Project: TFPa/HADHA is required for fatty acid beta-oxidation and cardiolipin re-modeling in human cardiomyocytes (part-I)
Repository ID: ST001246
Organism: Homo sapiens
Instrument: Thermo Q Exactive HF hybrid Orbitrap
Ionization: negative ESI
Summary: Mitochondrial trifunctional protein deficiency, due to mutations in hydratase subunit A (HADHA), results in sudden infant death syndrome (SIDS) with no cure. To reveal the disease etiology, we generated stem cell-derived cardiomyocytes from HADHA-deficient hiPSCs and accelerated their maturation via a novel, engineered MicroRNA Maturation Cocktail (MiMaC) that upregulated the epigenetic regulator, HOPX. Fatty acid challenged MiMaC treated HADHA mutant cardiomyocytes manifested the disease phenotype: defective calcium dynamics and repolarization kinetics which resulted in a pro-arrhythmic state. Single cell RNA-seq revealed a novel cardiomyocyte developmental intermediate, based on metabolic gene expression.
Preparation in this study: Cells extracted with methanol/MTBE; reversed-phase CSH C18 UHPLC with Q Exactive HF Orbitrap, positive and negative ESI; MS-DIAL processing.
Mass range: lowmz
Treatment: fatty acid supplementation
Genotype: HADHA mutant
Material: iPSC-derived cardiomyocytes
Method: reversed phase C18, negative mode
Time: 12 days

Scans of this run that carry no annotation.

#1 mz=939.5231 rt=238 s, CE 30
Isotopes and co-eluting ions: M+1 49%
78.958[15] | 152.995[16] | 223.001[6] | 241.012[31] | 255.233[43] | 297.038[4] | 303.233[30] | 391.227[11] | 553.280[10] | 857.521[100]

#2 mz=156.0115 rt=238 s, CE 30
78.973[1] | 79.980[3] | 92.049[41] | 129.045[2] | 156.012[100]

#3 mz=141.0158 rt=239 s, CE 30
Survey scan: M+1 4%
141.019[100] | 141.043[25]

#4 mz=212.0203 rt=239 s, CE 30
92.049[35] | 136.043[25] | 141.001[30] | 146.097[48] | 148.112[100] | 156.012[23]

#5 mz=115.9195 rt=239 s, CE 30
89.013[62] | 99.925[15] | 115.920[100]

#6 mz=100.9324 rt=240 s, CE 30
99.925[69] | 100.932[100]

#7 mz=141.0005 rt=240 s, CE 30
141.020[100] | 141.045[36]

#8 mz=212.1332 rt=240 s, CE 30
92.049[29] | 134.027[5] | 136.043[22] | 141.001[32] | 146.096[45] | 148.112[100] | 156.012[20]

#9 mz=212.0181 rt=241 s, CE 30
92.049[27] | 134.027[6] | 136.043[21] | 141.000[28] | 146.097[44] | 148.112[100] | 156.011[20]

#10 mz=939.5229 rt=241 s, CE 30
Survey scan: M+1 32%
78.958[11] | 152.995[9] | 241.012[25] | 255.233[34] | 303.233[24] | 391.226[12] | 553.278[6] | 857.520[100]

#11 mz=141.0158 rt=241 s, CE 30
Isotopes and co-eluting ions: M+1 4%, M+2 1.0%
100.345[15] | 120.184[18] | 124.893[16] | 141.020[100]

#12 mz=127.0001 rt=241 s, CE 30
81.428[100] | 95.674[96] | 95.999[95]

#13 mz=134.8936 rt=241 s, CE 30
85.842[1] | 87.582[1] | 90.689[1] | 91.154[1] | 97.380[2] | 99.648[1] | 134.894[100]

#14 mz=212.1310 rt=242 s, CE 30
92.049[31] | 136.043[19] | 141.001[28] | 146.097[45] | 148.112[100] | 156.011[22]

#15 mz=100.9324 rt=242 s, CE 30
99.925[77] | 100.932[100]

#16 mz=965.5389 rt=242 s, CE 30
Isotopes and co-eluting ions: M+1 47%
78.958[9] | 152.995[8] | 223.000[5] | 241.012[26] | 281.249[43] | 303.233[24] | 417.243[8] | 579.296[7] | 883.536[100]

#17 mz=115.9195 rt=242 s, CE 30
89.013[48] | 99.924[27] | 115.920[100]

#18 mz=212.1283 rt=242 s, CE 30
92.049[28] | 134.027[5] | 136.043[18] | 141.001[27] | 146.097[41] | 148.112[100] | 156.011[21]

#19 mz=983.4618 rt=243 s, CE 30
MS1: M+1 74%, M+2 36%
78.958[31] | 116.927[23] | 179.891[33] | 180.899[25] | 196.894[28] | 281.248[26] | 804.406[18] | 947.443[19] | 965.452[35] | 983.463[100]

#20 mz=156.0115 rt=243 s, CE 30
78.972[2] | 79.980[2] | 92.049[40] | 156.012[100]

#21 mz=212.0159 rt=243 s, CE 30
92.049[27] | 136.043[23] | 141.001[30] | 146.097[41] | 148.112[100] | 156.012[20]

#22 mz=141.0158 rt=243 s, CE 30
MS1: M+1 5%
72.110[51] | 81.951[50] | 141.019[100]

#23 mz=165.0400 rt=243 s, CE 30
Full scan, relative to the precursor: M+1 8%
149.009[100] | 165.040[31]

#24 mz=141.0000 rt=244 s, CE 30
86.517[86] | 104.354[90] | 126.507[82] | 134.736[100]

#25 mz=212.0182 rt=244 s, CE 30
92.049[28] | 134.027[6] | 136.043[20] | 141.000[26] | 146.096[42] | 148.112[100] | 156.011[19]

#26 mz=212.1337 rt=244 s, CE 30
92.049[28] | 134.027[6] | 136.043[19] | 141.000[25] | 146.097[44] | 148.112[100] | 156.012[20] | 212.135[7]

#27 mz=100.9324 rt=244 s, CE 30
99.925[68] | 100.932[100]

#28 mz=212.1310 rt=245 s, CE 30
92.049[28] | 134.027[6] | 136.043[23] | 141.000[30] | 146.096[42] | 148.112[100] | 156.012[20]

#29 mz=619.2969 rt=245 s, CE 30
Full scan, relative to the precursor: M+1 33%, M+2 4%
78.958[7] | 205.159[100] | 267.116[10] | 351.173[5] | 413.130[6] | 619.296[88]

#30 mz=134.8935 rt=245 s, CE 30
92.012[1] | 99.925[1] | 134.894[100]

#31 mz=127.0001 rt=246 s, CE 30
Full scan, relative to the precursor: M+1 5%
77.540[90] | 112.635[100]

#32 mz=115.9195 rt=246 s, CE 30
73.964[11] | 89.013[53] | 91.077[9] | 115.920[100]

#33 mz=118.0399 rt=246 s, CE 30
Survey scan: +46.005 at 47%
86.053[10] | 88.874[10] | 91.029[69] | 91.899[11] | 100.925[12] | 118.040[100]

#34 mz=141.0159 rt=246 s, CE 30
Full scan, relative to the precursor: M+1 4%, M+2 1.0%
110.580[52] | 141.019[100]

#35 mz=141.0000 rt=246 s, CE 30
90.092[100] | 98.954[95]

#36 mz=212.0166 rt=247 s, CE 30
92.049[26] | 136.043[21] | 141.000[27] | 146.097[42] | 148.112[100] | 156.012[19]

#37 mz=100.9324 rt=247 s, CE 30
99.925[71] | 100.932[100] | 101.060[1]

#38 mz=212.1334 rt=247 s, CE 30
92.049[30] | 134.027[5] | 136.043[22] | 141.000[29] | 146.096[49] | 148.112[100] | 156.011[20] | 212.136[8]

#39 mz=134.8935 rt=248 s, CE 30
99.925[1] | 134.894[100]

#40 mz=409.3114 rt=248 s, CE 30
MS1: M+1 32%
391.235[1] | 409.311[100]

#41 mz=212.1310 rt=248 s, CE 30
92.049[26] | 136.043[19] | 141.000[30] | 146.097[44] | 148.112[100] | 156.012[22]

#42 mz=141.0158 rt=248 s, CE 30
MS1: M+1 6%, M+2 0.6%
89.876[41] | 114.862[44] | 141.019[100]

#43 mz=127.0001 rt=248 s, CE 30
112.106[80] | 113.794[100] | 124.039[93]

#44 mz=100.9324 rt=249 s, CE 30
99.925[81] | 100.932[100]

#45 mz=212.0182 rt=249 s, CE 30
92.049[28] | 134.027[7] | 136.043[17] | 141.000[31] | 146.097[40] | 148.112[100] | 156.012[19]

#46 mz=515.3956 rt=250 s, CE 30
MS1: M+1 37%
131.967[92] | 137.022[98] | 167.989[85] | 263.887[100] | 378.926[97] | 425.262[99]

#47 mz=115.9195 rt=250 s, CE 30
89.013[76] | 91.961[10] | 99.925[24] | 115.920[100]

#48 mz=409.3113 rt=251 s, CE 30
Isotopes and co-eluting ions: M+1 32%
102.325[1] | 409.311[100]

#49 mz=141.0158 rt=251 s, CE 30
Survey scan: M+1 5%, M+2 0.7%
82.154[88] | 91.849[100] | 92.113[94] | 100.385[93]

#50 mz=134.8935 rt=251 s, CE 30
99.924[2] | 134.894[100]

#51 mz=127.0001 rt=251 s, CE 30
76.938[79] | 77.971[89] | 82.104[76] | 84.060[85] | 87.958[100] | 106.885[96] | 115.880[88] | 117.003[79] | 119.847[78] | 122.089[88]

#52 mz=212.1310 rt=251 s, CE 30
92.049[25] | 136.043[17] | 141.000[32] | 146.097[41] | 148.112[100] | 156.011[19]

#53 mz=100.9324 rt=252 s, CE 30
99.925[72] | 100.932[100]

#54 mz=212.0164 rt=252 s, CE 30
92.049[29] | 136.043[21] | 141.000[30] | 146.097[46] | 148.112[100] | 156.011[21] | 212.015[7]

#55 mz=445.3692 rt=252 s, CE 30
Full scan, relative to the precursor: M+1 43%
162.068[71] | 176.083[4] | 177.091[100] | 313.257[5] | 331.269[10]

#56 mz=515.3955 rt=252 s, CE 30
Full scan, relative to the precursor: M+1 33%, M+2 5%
76.491[39] | 96.360[33] | 102.644[31] | 109.336[38] | 110.843[35] | 149.449[36] | 172.469[36] | 217.556[100]

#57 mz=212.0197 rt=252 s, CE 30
92.049[28] | 136.043[21] | 141.001[29] | 146.096[49] | 148.112[100] | 156.011[24]

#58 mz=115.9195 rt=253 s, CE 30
89.013[71] | 99.925[12] | 115.920[100]

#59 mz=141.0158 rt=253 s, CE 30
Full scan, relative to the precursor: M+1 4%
94.172[93] | 97.892[100] | 103.382[94] | 109.158[96] | 128.603[98]

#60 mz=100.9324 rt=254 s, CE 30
99.925[80] | 100.932[100]

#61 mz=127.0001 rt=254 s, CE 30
126.904[100]

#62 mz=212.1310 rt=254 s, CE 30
92.049[32] | 136.043[20] | 141.000[34] | 146.097[50] | 148.112[100] | 156.012[21]

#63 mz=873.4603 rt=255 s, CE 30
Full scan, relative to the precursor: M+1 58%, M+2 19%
78.958[30] | 116.927[10] | 152.995[41] | 179.891[16] | 180.899[12] | 196.894[34] | 236.926[16] | 281.249[14] | 501.172[39] | 873.457[100]

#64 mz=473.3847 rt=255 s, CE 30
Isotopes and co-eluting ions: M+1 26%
120.969[70] | 134.864[76] | 304.258[100] | 356.073[74] | 473.389[72]

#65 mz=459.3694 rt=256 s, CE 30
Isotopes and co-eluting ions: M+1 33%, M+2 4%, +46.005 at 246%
70.532[53] | 75.395[57] | 81.355[49] | 101.482[50] | 129.516[47] | 178.289[48] | 193.836[48] | 217.545[61] | 217.566[100] | 304.852[55]

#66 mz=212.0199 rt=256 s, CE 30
92.049[26] | 134.027[6] | 136.043[22] | 141.001[33] | 146.097[47] | 148.112[100] | 156.011[21]

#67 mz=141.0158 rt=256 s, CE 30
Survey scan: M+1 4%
80.984[64] | 114.814[59] | 134.860[63] | 141.019[100]

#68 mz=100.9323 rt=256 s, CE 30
96.441[1] | 100.932[100]

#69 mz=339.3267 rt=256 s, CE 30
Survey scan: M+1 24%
163.112[1] | 339.327[100]

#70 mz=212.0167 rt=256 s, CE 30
92.049[29] | 134.027[6] | 136.043[24] | 141.000[31] | 146.097[48] | 148.112[100] | 156.012[20]

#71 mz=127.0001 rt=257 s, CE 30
81.539[95] | 114.432[100]

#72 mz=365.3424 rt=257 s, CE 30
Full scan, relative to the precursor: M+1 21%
91.333[1] | 365.343[100]

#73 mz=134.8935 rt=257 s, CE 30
99.925[3] | 134.894[100]

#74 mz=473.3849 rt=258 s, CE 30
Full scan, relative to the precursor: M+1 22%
195.842[83] | 286.301[77] | 338.171[100]

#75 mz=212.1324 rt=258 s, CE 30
92.049[30] | 136.043[21] | 141.001[33] | 146.096[47] | 148.112[100] | 156.012[21]

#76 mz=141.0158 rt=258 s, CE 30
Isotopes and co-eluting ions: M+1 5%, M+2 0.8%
128.809[67] | 141.019[100]

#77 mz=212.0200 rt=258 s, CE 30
92.049[28] | 134.027[6] | 136.043[24] | 141.000[30] | 146.096[47] | 148.112[100] | 156.012[22]

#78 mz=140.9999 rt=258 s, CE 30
99.347[95] | 124.075[100]

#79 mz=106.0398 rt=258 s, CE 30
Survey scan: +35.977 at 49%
90.592[3] | 106.040[100]

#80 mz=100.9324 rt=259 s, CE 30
75.410[1] | 100.932[100]

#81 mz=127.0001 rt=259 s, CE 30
73.898[89] | 85.017[94] | 85.051[93] | 87.003[93] | 96.997[99] | 101.867[86] | 102.918[88] | 112.954[95] | 121.857[100] | 124.940[100]

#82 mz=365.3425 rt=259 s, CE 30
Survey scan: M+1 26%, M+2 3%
91.333[1] | 365.343[100]

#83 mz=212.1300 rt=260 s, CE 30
92.049[27] | 136.043[19] | 141.000[29] | 146.097[49] | 148.112[100] | 156.012[22]

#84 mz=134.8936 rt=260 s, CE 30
99.925[1] | 102.098[1] | 110.068[1] | 134.894[100]

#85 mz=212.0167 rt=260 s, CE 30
92.049[27] | 134.027[6] | 136.043[20] | 141.000[28] | 146.097[49] | 148.112[100] | 156.011[19]

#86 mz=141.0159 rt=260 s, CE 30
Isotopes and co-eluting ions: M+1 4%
74.291[23] | 134.034[26] | 141.020[100]

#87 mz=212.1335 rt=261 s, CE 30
92.049[32] | 136.043[20] | 141.000[31] | 146.097[47] | 148.112[100] | 156.012[22]

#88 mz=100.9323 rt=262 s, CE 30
89.985[1] | 98.440[1] | 100.932[100]

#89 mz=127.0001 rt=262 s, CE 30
85.330[100] | 93.476[100]

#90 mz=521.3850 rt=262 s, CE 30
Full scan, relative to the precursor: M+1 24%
287.354[78] | 304.308[100] | 386.272[83] | 515.089[85]

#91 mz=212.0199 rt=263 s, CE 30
92.049[29] | 136.043[23] | 141.000[33] | 146.097[44] | 148.112[100] | 156.012[19]

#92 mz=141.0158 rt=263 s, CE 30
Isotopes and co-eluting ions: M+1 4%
80.431[46] | 104.761[56] | 129.229[53] | 141.019[100]

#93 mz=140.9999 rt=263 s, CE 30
79.075[61] | 114.008[100]

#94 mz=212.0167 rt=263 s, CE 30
92.049[29] | 134.027[6] | 136.043[22] | 141.000[32] | 146.096[48] | 148.112[100] | 156.011[20] | 212.015[6]

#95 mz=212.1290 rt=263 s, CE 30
92.049[28] | 134.027[6] | 136.043[19] | 141.001[27] | 146.096[45] | 148.112[100] | 156.011[16]

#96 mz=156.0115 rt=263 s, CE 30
78.972[1] | 79.980[1] | 92.049[41] | 129.045[2] | 149.890[1] | 156.012[100]

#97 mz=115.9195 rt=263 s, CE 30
89.013[83] | 90.972[11] | 115.920[100]

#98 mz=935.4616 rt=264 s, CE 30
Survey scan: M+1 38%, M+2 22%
78.958[40] | 116.928[37] | 179.892[33] | 180.900[23] | 196.895[29] | 255.232[12] | 281.249[24] | 435.124[21] | 756.409[38] | 935.461[100]

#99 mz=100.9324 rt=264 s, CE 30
75.532[1] | 77.961[1] | 83.617[1] | 89.542[1] | 100.932[100]

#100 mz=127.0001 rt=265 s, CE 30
76.008[100] | 113.320[90]

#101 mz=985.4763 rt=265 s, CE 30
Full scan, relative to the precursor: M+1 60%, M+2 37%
78.958[22] | 116.927[17] | 179.891[26] | 180.899[18] | 196.894[23] | 283.263[17] | 463.155[13] | 949.457[14] | 967.466[33] | 985.478[100]

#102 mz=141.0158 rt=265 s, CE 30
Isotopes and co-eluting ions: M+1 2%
73.559[62] | 119.793[75] | 121.326[67] | 127.984[85] | 141.019[100]

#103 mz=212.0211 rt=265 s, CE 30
92.049[29] | 136.043[19] | 141.000[27] | 146.096[47] | 148.112[100] | 156.011[19]

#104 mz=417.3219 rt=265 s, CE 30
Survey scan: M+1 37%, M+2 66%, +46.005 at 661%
79.031[52] | 89.745[44] | 183.896[53] | 217.968[50] | 220.678[100] | 300.455[55]

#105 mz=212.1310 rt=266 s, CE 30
92.049[28] | 134.027[7] | 136.043[22] | 141.000[29] | 146.097[45] | 148.112[100] | 156.012[21]

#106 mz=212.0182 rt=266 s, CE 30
92.049[30] | 134.027[5] | 136.043[21] | 141.000[30] | 146.097[45] | 148.112[100] | 156.012[20]

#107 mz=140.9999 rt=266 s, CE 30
81.327[77] | 91.258[94] | 92.722[91] | 116.579[80] | 117.805[100]

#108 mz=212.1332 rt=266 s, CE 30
92.049[30] | 134.027[6] | 136.043[19] | 141.001[33] | 146.097[44] | 148.112[100] | 156.012[19] | 212.132[5]

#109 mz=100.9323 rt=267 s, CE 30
87.870[1] | 100.932[100]

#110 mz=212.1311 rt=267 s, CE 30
92.049[27] | 136.043[20] | 141.000[30] | 146.096[42] | 148.112[100] | 156.012[20]

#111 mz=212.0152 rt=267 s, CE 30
92.049[29] | 134.027[5] | 136.043[21] | 141.000[30] | 146.096[47] | 148.112[100] | 156.012[20]

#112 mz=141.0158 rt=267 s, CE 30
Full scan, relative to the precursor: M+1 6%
75.594[51] | 98.260[60] | 112.816[67] | 114.009[84] | 141.020[100]

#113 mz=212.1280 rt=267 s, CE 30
92.049[32] | 136.043[22] | 141.001[28] | 146.097[48] | 148.112[100] | 156.012[22]

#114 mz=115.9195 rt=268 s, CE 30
89.013[41] | 109.449[19] | 115.919[100]

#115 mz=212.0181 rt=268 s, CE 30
92.049[30] | 136.043[24] | 141.001[30] | 146.097[46] | 148.112[100] | 156.011[23]

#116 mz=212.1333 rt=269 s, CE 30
92.049[31] | 134.027[6] | 136.043[22] | 141.000[32] | 146.097[44] | 148.112[100] | 156.012[20]

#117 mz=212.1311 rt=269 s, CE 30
92.049[31] | 136.043[18] | 141.000[33] | 146.097[43] | 148.112[100] | 156.012[22]

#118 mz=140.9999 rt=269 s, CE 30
97.059[100] | 110.646[81] | 118.615[67]
